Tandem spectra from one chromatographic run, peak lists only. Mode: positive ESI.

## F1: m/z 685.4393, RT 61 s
685.437;100%  226.948;14%  158.966;12%  608.888;12%  683.440;12%  223.130;11%  278.898;10%  566.872;10%  200.957;10%  264.127;10%

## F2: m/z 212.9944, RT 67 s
146.008;100%  137.003;82%  176.009;44%  107.001;32%  97.995;31%  116.003;25%  135.054;11%  108.995;11%  107.999;11%  101.006;10%

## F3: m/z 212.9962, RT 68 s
146.009;100%  137.001;93%  176.011;34%  97.996;23%  106.999;21%  116.006;10%  195.146;9%  158.011;9%  99.987;8%  138.040;8%

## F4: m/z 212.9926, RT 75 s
137.002;100%  146.006;75%  176.008;40%  106.999;34%  116.006;23%  97.994;19%  135.052;9%  137.999;8%  107.996;5%  121.002;5%

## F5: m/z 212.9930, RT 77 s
137.001;100%  146.007;56%  116.006;41%  107.000;37%  176.008;35%  137.999;16%  108.001;10%  125.012;9%  99.989;9%  98.000;8%

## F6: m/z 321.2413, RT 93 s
162.974;100%  240.988;47%  180.985;24%  242.985;17%  198.992;12%  182.983;12%  241.991;10%  144.957;8%  164.969;8%  163.980;8%

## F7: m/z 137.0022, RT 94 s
116.005;100%  107.000;73%  97.995;56%  116.932;16%  107.998;15%  89.981;11%  70.927;11%  110.997;11%  108.997;8%  119.986;8%

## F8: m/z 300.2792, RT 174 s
300.278;100%  263.733;7%  179.966;4%  171.131;4%  191.915;3%  276.210;3%  182.799;3%  123.112;3%  227.192;3%  264.238;3%

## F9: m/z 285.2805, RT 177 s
205.131;100%  178.119;27%  206.134;24%  246.163;7%  269.180;7%  283.158;7%  113.061;7%  232.192;7%  185.001;6%  98.977;6%

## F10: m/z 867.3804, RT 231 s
453.165;100%  455.165;25%  454.174;21%  223.053;8%  777.321;7%  789.872;7%  439.184;7%  758.204;7%  415.198;7%  495.854;7%

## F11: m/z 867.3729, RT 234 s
453.167;100%  454.173;30%  455.169;14%  437.181;6%  438.193;5%  465.234;3%  375.693;3%  173.855;3%  247.101;3%  510.838;3%

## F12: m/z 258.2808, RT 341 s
258.280;100%  256.265;13%  179.963;9%  240.270;8%  197.972;5%  219.011;5%  243.224;5%  111.122;5%  141.165;5%  149.071;4%

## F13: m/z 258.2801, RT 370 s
258.279;100%  256.302;25%  256.261;8%  189.159;6%  207.175;6%  170.127;5%  90.070;5%  165.172;5%  227.134;4%  196.140;4%

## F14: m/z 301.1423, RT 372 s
301.141;100%  258.280;9%  218.911;7%  283.276;7%  287.941;7%  299.118;6%  285.219;6%  286.935;6%  220.929;6%  171.019;5%

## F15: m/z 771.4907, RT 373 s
771.485;100%  712.714;6%  718.778;6%  704.756;6%  604.380;6%  707.723;6%  708.004;6%  289.930;6%  302.139;6%  591.300;6%

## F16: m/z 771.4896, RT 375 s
771.484;100%  651.466;7%  226.952;6%  683.506;5%  619.448;5%  650.319;5%  567.949;4%  582.809;4%  158.961;4%  133.082;4%

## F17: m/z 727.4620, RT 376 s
727.461;100%  226.952;4%  520.958;3%  162.052;3%  217.917;3%  651.792;3%  724.244;3%  336.085;2%  297.168;2%  197.120;2%

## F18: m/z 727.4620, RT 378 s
727.460;100%  617.315;3%  725.302;3%  723.483;3%  585.363;3%  619.304;3%  437.872;2%  665.238;2%  217.040;2%  661.635;2%

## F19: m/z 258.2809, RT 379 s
258.279;100%  256.301;13%  207.177;10%  256.266;7%  179.960;6%  201.189;6%  211.048;6%  60.005;5%  173.152;5%  196.893;5%

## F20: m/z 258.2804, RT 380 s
258.279;100%  256.270;9%  256.300;8%  135.121;4%  240.274;4%  140.105;4%  190.990;4%  202.008;4%  119.083;4%  187.023;4%

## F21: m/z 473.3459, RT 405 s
473.346;100%  361.886;11%  315.158;11%  471.314;10%  360.867;9%  401.860;8%  395.075;8%  360.891;8%  397.790;8%  434.513;8%

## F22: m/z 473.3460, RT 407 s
473.343;100%  267.202;8%  378.881;8%  408.703;7%  162.027;6%  441.975;6%  470.276;6%  260.935;6%  314.844;6%  390.996;6%

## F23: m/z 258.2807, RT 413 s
258.280;100%  256.262;19%  189.165;12%  227.080;8%  219.100;6%  183.060;5%  187.993;5%  222.204;5%  151.112;5%  202.169;5%

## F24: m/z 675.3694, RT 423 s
349.177;100%  350.180;46%  351.182;10%  215.104;7%  167.138;6%  589.448;6%  349.234;5%  224.927;5%  229.827;5%  606.755;5%

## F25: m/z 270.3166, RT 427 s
270.317;100%  165.170;9%  167.148;8%  208.144;8%  225.219;8%  173.139;7%  229.070;7%  214.028;7%  135.054;7%  125.099;7%

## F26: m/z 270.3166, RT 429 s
270.315;100%  185.136;9%  190.952;9%  140.105;9%  161.128;8%  179.179;8%  230.219;8%  172.218;7%  152.947;7%  209.946;7%

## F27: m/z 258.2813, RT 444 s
258.281;100%  256.260;18%  165.132;7%  193.164;7%  154.133;7%  256.298;6%  148.120;6%  213.021;6%  240.269;6%  110.066;6%

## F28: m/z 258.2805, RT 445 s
258.278;100%  256.296;8%  171.123;7%  243.101;6%  101.861;6%  150.044;6%  119.085;5%  240.274;5%  239.250;5%  185.131;5%

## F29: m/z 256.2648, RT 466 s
256.263;100%  131.099;4%  123.121;3%  214.135;3%  249.811;3%  83.958;3%  211.817;3%  100.999;3%  145.900;3%  222.779;3%

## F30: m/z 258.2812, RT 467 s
258.280;100%  256.265;50%  123.112;6%  202.985;5%  143.993;5%  256.294;5%  241.879;5%  163.934;5%  207.176;4%  227.140;4%

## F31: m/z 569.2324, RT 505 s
569.230;100%  362.923;13%  209.207;11%  236.230;11%  298.157;10%  277.186;10%  360.999;9%  227.221;8%  226.951;8%  301.168;8%

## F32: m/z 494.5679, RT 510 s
494.564;100%  288.927;16%  356.908;14%  226.953;10%  377.855;8%  155.001;8%  283.172;7%  373.273;7%  491.317;7%  357.924;7%

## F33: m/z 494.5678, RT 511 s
494.567;100%  288.922;21%  360.326;9%  277.146;9%  438.267;9%  270.318;8%  111.883;8%  440.841;7%  226.958;7%  373.215;7%

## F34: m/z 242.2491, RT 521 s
242.247;100%  145.110;7%  107.967;7%  213.929;7%  223.178;6%  181.167;6%  89.943;6%  209.146;6%  134.985;6%  197.155;6%

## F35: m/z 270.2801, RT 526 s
270.279;100%  138.824;12%  203.147;9%  137.081;9%  233.187;9%  251.203;9%  158.961;8%  254.253;8%  158.978;8%  242.818;8%

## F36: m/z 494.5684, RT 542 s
494.565;100%  288.922;40%  226.953;16%  263.128;8%  492.553;8%  373.215;7%  480.888;7%  444.874;7%  312.131;6%  310.814;6%

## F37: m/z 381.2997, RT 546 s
381.296;100%  379.256;8%  364.193;8%  213.844;7%  342.219;7%  302.212;7%  226.948;6%  257.219;6%  295.202;6%  320.872;6%

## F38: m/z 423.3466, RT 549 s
423.344;100%  288.920;7%  114.068;4%  293.215;4%  331.218;4%  218.920;4%  357.149;3%  385.235;3%  421.343;3%  421.218;3%

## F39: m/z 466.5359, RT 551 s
466.531;100%  265.961;9%  445.386;8%  263.132;6%  464.306;6%  463.275;6%  463.773;6%  127.153;5%  241.233;5%  243.939;5%

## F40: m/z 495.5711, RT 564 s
495.568;100%  226.952;80%  288.919;34%  270.319;33%  362.926;29%  410.093;28%  289.940;26%  158.967;22%  233.799;21%  493.393;20%

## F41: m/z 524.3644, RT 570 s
524.361;100%  522.597;79%  270.331;16%  226.952;12%  320.867;9%  173.152;8%  185.958;7%  522.700;7%  521.340;7%  370.694;7%

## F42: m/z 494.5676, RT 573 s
494.567;100%  226.948;21%  288.923;12%  219.168;12%  158.961;9%  134.025;7%  179.062;7%  351.217;7%  362.931;7%  357.157;6%

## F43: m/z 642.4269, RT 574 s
642.424;100%  158.965;18%  250.879;17%  337.206;12%  226.954;11%  640.446;11%  356.913;10%  639.298;10%  579.451;9%  239.090;9%

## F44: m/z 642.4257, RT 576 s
642.428;100%  640.441;32%  639.400;16%  226.954;16%  640.389;13%  441.912;11%  294.940;11%  639.955;10%  210.116;9%  288.920;9%

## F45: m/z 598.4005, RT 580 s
598.398;100%  596.423;11%  226.954;11%  595.918;10%  587.404;9%  595.878;7%  596.376;6%  194.927;5%  395.919;5%  492.894;5%

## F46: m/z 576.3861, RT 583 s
576.384;100%  573.435;9%  574.408;8%  442.863;8%  259.788;7%  573.525;6%  565.893;6%  155.177;6%  156.990;6%  226.954;6%

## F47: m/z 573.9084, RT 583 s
158.969;100%  91.085;89%  144.074;84%  281.229;82%  565.878;80%  570.508;79%  220.939;77%  226.960;77%  371.171;75%  439.755;75%

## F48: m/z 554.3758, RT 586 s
554.374;100%  552.395;16%  551.352;10%  550.910;6%  226.959;5%  294.946;5%  352.897;5%  482.920;5%  416.277;5%  249.223;5%

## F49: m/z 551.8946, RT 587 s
282.318;100%  543.889;93%  543.371;76%  466.526;63%  548.842;60%  544.385;58%  386.738;55%  549.299;55%  199.142;51%  452.250;51%

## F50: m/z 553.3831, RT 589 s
553.379;100%  551.350;19%  550.618;14%  551.640;13%  232.143;11%  214.143;10%  249.125;10%  487.253;9%  551.278;9%  349.034;9%

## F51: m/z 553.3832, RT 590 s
553.381;100%  551.326;18%  550.625;13%  551.639;11%  214.161;11%  551.503;9%  367.280;6%  185.131;6%  486.859;6%  543.869;6%

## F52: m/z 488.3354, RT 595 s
488.330;100%  289.906;6%  188.105;5%  486.398;5%  362.915;5%  420.972;5%  321.150;4%  398.735;4%  430.918;4%  479.340;4%

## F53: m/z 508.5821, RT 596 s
508.584;100%  306.898;14%  439.156;11%  371.163;8%  133.089;7%  395.242;7%  440.161;7%  351.198;7%  329.243;6%  373.712;6%

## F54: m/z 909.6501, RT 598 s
909.650;100%  226.955;25%  905.571;23%  430.912;18%  702.863;12%  770.845;11%  294.938;10%  362.929;10%  313.279;10%  566.902;10%

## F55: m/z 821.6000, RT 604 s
821.595;100%  226.952;21%  494.577;18%  484.167;12%  586.799;10%  685.177;10%  158.967;10%  324.218;10%  284.910;9%  379.923;9%

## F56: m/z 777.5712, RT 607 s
777.569;100%  226.952;28%  775.556;10%  301.185;10%  150.916;9%  696.859;9%  424.906;9%  495.314;9%  371.162;8%  387.220;8%

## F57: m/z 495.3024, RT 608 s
495.302;100%  226.952;3%  493.550;1%  492.550;1%  294.939;1%  288.928;1%  389.361;1%  242.282;1%  492.673;1%  288.965;1%

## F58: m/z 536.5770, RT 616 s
536.579;100%  495.294;19%  284.294;10%  533.853;10%  533.552;10%  158.963;10%  224.118;7%  256.228;7%  500.233;7%  102.100;7%

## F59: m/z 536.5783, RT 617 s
536.579;100%  200.954;23%  385.385;13%  404.914;12%  226.950;11%  296.945;9%  184.885;9%  190.905;8%  403.850;8%  534.338;8%

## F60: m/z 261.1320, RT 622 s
261.132;100%  259.286;20%  259.115;8%  258.274;6%  143.082;6%  180.996;6%  201.085;5%  249.991;5%  188.984;5%  221.978;5%

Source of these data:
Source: Cyanobacteria
MS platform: maXis
Preparation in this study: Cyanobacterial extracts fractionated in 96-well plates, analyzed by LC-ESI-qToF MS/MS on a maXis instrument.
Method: LC-ESI-qToF MS/MS, maXis
Project: Cyanobacteria
